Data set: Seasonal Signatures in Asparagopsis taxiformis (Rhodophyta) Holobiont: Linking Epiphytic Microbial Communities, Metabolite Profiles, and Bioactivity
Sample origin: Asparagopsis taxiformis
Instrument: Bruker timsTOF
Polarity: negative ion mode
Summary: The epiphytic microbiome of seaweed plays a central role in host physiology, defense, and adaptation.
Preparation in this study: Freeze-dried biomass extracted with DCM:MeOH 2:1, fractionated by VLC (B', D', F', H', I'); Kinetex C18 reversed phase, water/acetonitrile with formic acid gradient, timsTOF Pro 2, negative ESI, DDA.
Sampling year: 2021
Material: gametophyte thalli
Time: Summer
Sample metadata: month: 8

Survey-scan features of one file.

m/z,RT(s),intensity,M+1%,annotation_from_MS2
213.1863,457,1.1e4,-,
473.2829,459,2.4e4,32,
297.2442,463,1.0e4,22,
401.1505,463,8.5e3,-,
399.1522,463,7.6e3,23,
439.1445,463,3.5e3,-,
182.8253,464,1.9e4,-,
180.8273,464,1.0e4,-,
184.8232,464,9.4e3,-,
178.8445,464,5.0e3,-,
180.8423,464,4.0e3,-,
481.0769,464,3.5e3,-,
628.8858,468,4.3e3,-,
626.8873,468,3.5e3,-,
400.8681,469,4.0e3,-,
299.2020,472,1.1e4,22,
233.1549,473,9.9e4,16,
172.9106,473,6.9e3,-,
304.9824,476,6.2e3,-,
306.9800,476,5.5e3,-,
239.2019,478,2.1e4,16,
351.7804,482,1.5e4,-,
353.7782,482,1.4e4,-,
349.7822,482,4.7e3,-,
355.7766,482,4.5e3,-,
536.7955,483,4.1e3,-,
534.7991,483,3.8e3,-,
227.2019,486,4.6e5,15,
250.1451,489,1.4e5,15,C14H20NO3-
346.1454,489,1.8e4,23,
343.1703,489,3.5e3,-,
450.5834,491,1.1e5,-,
452.5814,491,1.1e5,-,
255.2333,491,1.1e5,17,
238.7539,491,9.7e4,-,
240.7519,491,9.4e4,-,
216.8331,491,8.0e4,-,
448.5854,491,5.5e4,-,
454.5792,491,5.3e4,-,
443.6738,491,4.7e4,-,
172.8432,491,4.5e4,-,
218.8310,491,4.1e4,-,
214.8351,491,4.1e4,-,
236.7560,491,3.1e4,-,
441.6756,491,3.1e4,-,
445.6716,491,3.0e4,-,
242.7497,491,3.0e4,-,
463.6823,491,2.3e4,-,
170.8452,491,2.2e4,-,
174.8411,491,2.1e4,-,
456.5773,491,1.1e4,-,
172.9106,491,8.9e3,-,
182.8250,491,8.7e3,-,
160.8432,491,8.4e3,-,
374.6709,491,5.7e3,-,
370.6747,491,5.6e3,-,
250.7540,491,5.2e3,-,
252.7516,491,5.0e3,-,
277.2175,491,4.9e3,-,
184.8235,491,4.3e3,-,
286.7400,491,4.2e3,-,
461.6843,493,3.9e4,-,
459.6862,493,2.5e4,-,
298.1451,493,1.6e4,-,
375.2938,493,1.3e4,-,
489.1898,493,1.2e4,-,
124.9245,493,1.1e4,-,
126.9222,493,1.1e4,-,
446.5871,493,1.0e4,-,
487.1915,493,1.0e4,-,
519.3908,493,8.6e3,35,
372.6731,493,7.7e3,-,
465.6797,493,6.2e3,-,
244.8282,493,5.1e3,-,
277.2903,495,6.0e4,21,
367.2855,495,3.5e4,-,
269.2854,495,3.1e4,-,
339.2905,495,2.0e4,-,
341.2700,495,1.4e4,-,
309.2801,495,1.2e4,-,
295.3009,495,3.5e3,-,
205.1600,498,2.0e5,16,
384.8909,499,1.9e4,16,
301.1603,499,1.6e4,25,
382.8932,500,8.6e3,-,
387.7392,505,8.7e3,-,
385.7415,505,6.7e3,-,
429.2476,505,4.8e3,-,
389.7371,505,3.9e3,-,
253.2177,507,2.1e5,18,
379.2759,507,1.8e4,26,
229.1602,507,1.4e4,19,
425.2813,507,3.5e3,-,
431.6890,508,5.4e4,8,
429.6910,508,3.6e4,-,
435.6848,508,9.1e3,-,
427.6929,508,8.6e3,-,
504.6579,508,4.5e3,-,
502.6606,508,3.4e3,-,
250.7538,511,1.3e4,-,
252.7519,511,1.3e4,-,
294.7439,511,7.2e3,-,
296.7418,511,6.8e3,-,
341.2704,511,6.7e3,-,
248.7561,511,4.6e3,-,
701.3278,511,4.1e3,-,
523.5824,513,2.0e4,-,
521.5844,513,2.0e4,-,
281.2491,513,2.0e4,18,
269.8236,513,1.9e4,-,
489.1904,513,1.9e4,28,
487.1922,513,1.7e4,-,
230.8488,513,1.3e4,-,
519.5863,513,1.2e4,-,
172.9108,513,1.1e4,-,
124.9246,513,1.1e4,-,
301.1602,513,1.1e4,-,
267.8257,513,1.1e4,-,
525.5805,513,1.0e4,-,
687.5787,513,8.4e3,66,
228.8507,513,8.3e3,-,
271.8216,513,8.3e3,-,
232.8470,513,7.4e3,-,
883.5570,513,7.3e3,58,
301.2177,513,6.5e3,-,
869.5412,513,5.9e3,59,
303.2337,513,5.5e3,-,
478.5786,513,5.5e3,-,
571.5127,513,5.3e3,-,
541.5940,513,5.1e3,-,
479.6750,513,3.9e3,-,
241.2176,515,3.6e5,16,
823.5365,516,3.6e3,53,
353.3064,517,2.3e4,20,
550.8857,520,4.0e3,-,
509.5995,521,3.3e3,-,
484.3059,523,5.4e3,-,
352.3227,527,2.3e4,23,
279.2334,527,2.3e4,21,
412.3436,527,9.5e3,-,
306.1997,527,9.1e3,-,
334.3124,527,5.6e3,-,
379.0707,529,3.7e3,-,
351.2911,531,1.1e4,-,
497.3641,531,6.9e3,32,
534.3032,531,5.2e3,-,
481.3329,532,5.8e3,-,
350.3070,532,5.7e3,30,
372.9637,532,4.2e3,-,
428.3385,532,3.4e3,-,
267.2335,533,2.7e4,21,
427.0567,535,1.1e4,-,
345.0728,539,6.6e3,-,
355.0570,540,1.1e4,19,
467.2315,540,4.4e3,-,
589.5076,542,3.8e3,-,
255.2334,543,1.3e6,17,
585.5285,543,1.5e4,42,
323.2211,543,6.4e3,-,
295.2262,543,6.0e3,-,
313.1922,543,4.0e3,-,
337.2365,543,3.5e3,-,
663.5044,543,3.5e3,-,
264.1613,548,7.0e3,-,
489.1901,549,7.7e3,29,
487.1925,549,6.8e3,32,
303.2336,549,5.5e3,-,
357.0722,549,3.9e3,-,
405.2227,551,2.8e4,32,
331.0574,551,4.1e3,-,
409.2651,552,1.1e4,-,
250.1451,554,5.9e3,-,
611.5435,554,3.3e3,-,
281.2489,556,1.9e5,20,
658.2778,556,9.6e3,-,
325.3481,556,6.8e3,-,
397.3325,556,5.2e3,-,
695.3117,557,1.3e4,37,
681.2959,557,1.3e4,33,
672.2928,557,4.8e3,40,
499.3790,558,4.5e3,-,
295.2645,561,1.3e4,21,
407.2657,567,9.7e4,29,
467.2867,567,2.2e4,30,
140.9380,567,7.7e3,-,
453.2710,568,3.7e4,31,
453.3950,568,6.9e3,29,
138.9401,568,5.8e3,-,
443.2422,570,5.2e4,32,
269.2488,571,1.0e5,22,
396.2179,571,3.1e4,-,
668.3171,571,4.1e3,34,
690.2832,573,4.1e4,31,
284.2602,573,1.4e4,20,
323.2596,573,6.6e3,-,
223.1339,573,3.9e3,-,
242.1763,575,2.2e4,14,C13H24NO3-
423.0270,575,4.6e3,-,
281.1396,576,1.3e4,13,
295.1551,576,6.9e3,-,
351.2329,578,4.1e4,27,
219.1391,578,3.4e4,17,
676.2734,580,2.6e4,31,
157.1235,580,1.1e4,-,
686.3081,582,3.2e5,30,
700.3238,582,1.0e5,32,
658.2773,582,3.2e4,27,
516.2880,582,1.8e4,31,
640.3026,582,1.2e4,29,
672.2926,582,1.2e4,31,
666.3026,582,1.0e4,34,
476.2754,582,8.9e3,35,
680.3170,582,8.8e3,35,
496.2818,582,6.9e3,36,
391.0210,582,6.7e3,-,
396.2178,584,7.0e4,26,
409.3108,584,1.3e4,-,
556.3006,584,5.0e3,30,
405.0365,584,3.6e3,-,
720.2943,586,5.7e3,32,
295.2644,587,1.2e5,21,
459.3266,590,8.3e3,35,
369.3009,594,6.6e3,-,
441.2627,598,5.4e3,32,
488.2570,598,4.4e3,-,
283.2644,600,7.3e5,19,
658.2770,600,6.5e4,30,
672.2928,600,1.7e4,32,
613.5597,600,1.6e4,43,
985.6085,603,1.0e4,55,
999.6256,603,6.2e3,63,
138.9402,603,5.7e3,-,
140.9380,603,5.3e3,-,
975.5804,603,3.7e3,63,
339.3271,608,3.0e4,23,
425.3058,608,8.6e3,33,
309.2805,608,4.0e3,-,
451.2929,610,1.0e4,-,
476.2753,611,6.1e3,39,
405.2861,611,5.6e3,30,
686.3082,613,3.2e5,31,
700.3239,613,7.4e4,32,
445.3685,613,6.0e4,31,
676.2782,613,1.7e4,31,
516.2879,613,1.4e4,30,
640.3026,613,1.1e4,30,
935.5935,613,9.0e3,50,
391.0211,613,6.8e3,-,
496.2817,613,6.5e3,27,
925.5645,613,4.7e3,48,
556.3008,613,4.5e3,-,
365.3423,615,1.8e4,30,
377.2952,615,5.7e3,-,
949.6098,615,5.5e3,55,
376.2965,617,2.4e4,-,
720.2938,619,8.9e3,37,
453.3948,619,4.4e3,-,
328.2860,619,4.3e3,-,
389.3092,621,1.0e5,29,
311.2959,621,3.3e3,-,
375.2937,622,9.0e4,-,
459.3266,622,7.1e3,-,
559.1829,624,1.7e4,30,
557.1848,624,1.1e4,27,
573.1989,624,5.8e3,-,
645.4739,624,5.1e3,38,
549.1540,626,2.6e4,28,
124.9245,626,2.4e4,-,
126.9223,626,2.1e4,-,
513.1774,626,1.4e4,26,
547.1562,626,1.1e4,32,
511.1795,626,7.5e3,-,
553.1503,626,3.7e3,-,
329.2884,628,8.3e4,26,
809.5414,628,5.1e3,56,
785.4978,628,3.8e3,48,
367.3584,630,1.0e5,27,
795.5261,630,9.1e3,53,
297.2800,632,8.2e3,-,
239.0602,634,1.3e4,21,
313.0793,634,7.3e3,26,
903.6232,634,3.6e3,-,
871.5580,636,2.4e4,57,
885.5736,636,1.2e4,53,
861.5286,636,9.4e3,54,
165.0413,636,3.3e3,-,
411.2911,639,3.6e4,30,
668.3189,639,2.2e4,31,
172.9108,639,9.6e3,-,
720.2952,639,7.1e3,-,
682.3344,639,6.6e3,-,
365.2855,641,1.3e5,28,
481.4269,641,3.5e4,35,
745.5117,641,2.1e4,50,
759.5269,641,1.1e4,36,
425.3068,641,7.9e3,28,
961.6106,641,6.9e3,51,
735.4831,641,6.8e3,49,
975.6259,641,3.9e3,52,
835.5577,641,3.4e3,-,
409.3117,643,2.4e5,31,C28H41O2-
112.9857,643,3.0e4,-,
381.3743,643,2.7e4,29,
626.9532,643,2.1e4,-,
628.9504,643,1.5e4,-,
624.9557,643,1.2e4,-,
821.5426,643,7.3e3,58,
182.9889,643,4.8e3,-,
570.5105,645,4.1e3,39,
326.2706,647,2.6e4,25,
162.9827,647,1.1e4,-,
130.9443,647,1.0e4,-,
655.3066,647,9.0e3,-,
736.2898,647,8.5e3,32,
456.8718,647,6.8e3,64,
282.2809,647,5.6e3,-,
344.2811,647,5.4e3,37,
228.8332,647,4.7e3,-,
485.2715,647,3.5e3,-,
729.6263,647,3.5e3,-,
726.2609,647,3.3e3,-,
417.3406,647,3.3e3,-,
449.2946,649,4.4e4,-,
293.1764,649,6.8e3,20,
674.9385,649,6.2e3,-,
563.1700,649,3.4e3,-,
403.3251,651,3.8e3,-,
241.0749,651,3.7e3,-,
562.4841,651,3.7e3,-,
759.6181,651,3.6e3,-,
832.3242,651,3.6e3,41,
299.0447,651,3.5e3,-,
336.3278,653,1.8e5,22,
617.4825,653,1.2e5,53,
551.3631,653,1.5e4,46,
396.3487,653,1.1e4,-,
665.5366,653,1.0e4,47,
831.6752,653,9.2e3,-,
232.9254,653,9.0e3,-,
593.3759,653,8.5e3,52,
611.3299,653,7.7e3,-,
818.3086,653,6.8e3,36,
761.5792,653,4.8e3,65,
467.2326,653,4.8e3,-,
292.8924,653,4.4e3,-,
527.4474,653,4.1e3,41,
450.8723,653,3.9e3,53,
473.3855,655,1.3e5,37,
677.5501,655,7.6e4,49,
533.4064,655,6.6e4,40,
701.5943,655,5.8e4,-,
533.3525,655,3.8e4,-,
771.5264,655,3.8e4,48,
641.5734,655,2.9e4,55,
579.3578,655,2.2e4,44,
785.6698,655,2.1e4,66,
785.5424,655,1.5e4,59,
529.4629,655,1.3e4,40,
761.4981,655,1.3e4,42,
703.5961,655,1.3e4,38,
663.4881,655,1.2e4,50,
715.6100,655,9.1e3,-,
172.9582,655,7.3e3,-,
535.3526,655,7.3e3,28,
597.3685,655,6.1e3,51,
725.5209,655,5.3e3,46,
884.5482,655,5.2e3,56,
655.5096,655,4.3e3,44,
574.4854,655,3.9e3,-,
523.1257,656,3.9e4,24,
239.0780,656,3.2e4,18,
654.3029,656,2.8e4,-,
484.3058,656,1.9e4,36,
521.1278,656,1.8e4,29,
821.6466,656,6.5e3,68,
380.7146,656,6.5e3,-,
577.1126,656,4.7e3,-,
874.5191,656,4.6e3,61,
366.1661,656,4.0e3,-,
221.0675,656,3.7e3,-,
569.3296,656,3.4e3,40,
312.2913,658,5.5e4,23,
117.9288,658,2.9e4,-,
705.5802,658,5.5e3,49,
419.1516,658,4.0e3,33,
704.2993,660,2.1e5,31,
687.5786,660,1.7e5,52,
718.3150,660,1.5e5,32,C38H43F3N7O2S-
509.3621,660,9.9e4,35,
694.2707,660,4.6e4,28,
702.5970,660,3.1e4,-,
653.4593,660,2.7e4,54,
587.3397,660,2.4e4,44,
534.3545,660,1.6e4,-,
395.3896,660,9.8e3,30,
423.0278,660,8.9e3,-,
832.6775,660,6.5e3,-,
161.1006,660,5.0e3,-,
581.3580,660,4.4e3,-,
612.3317,660,4.0e3,-,
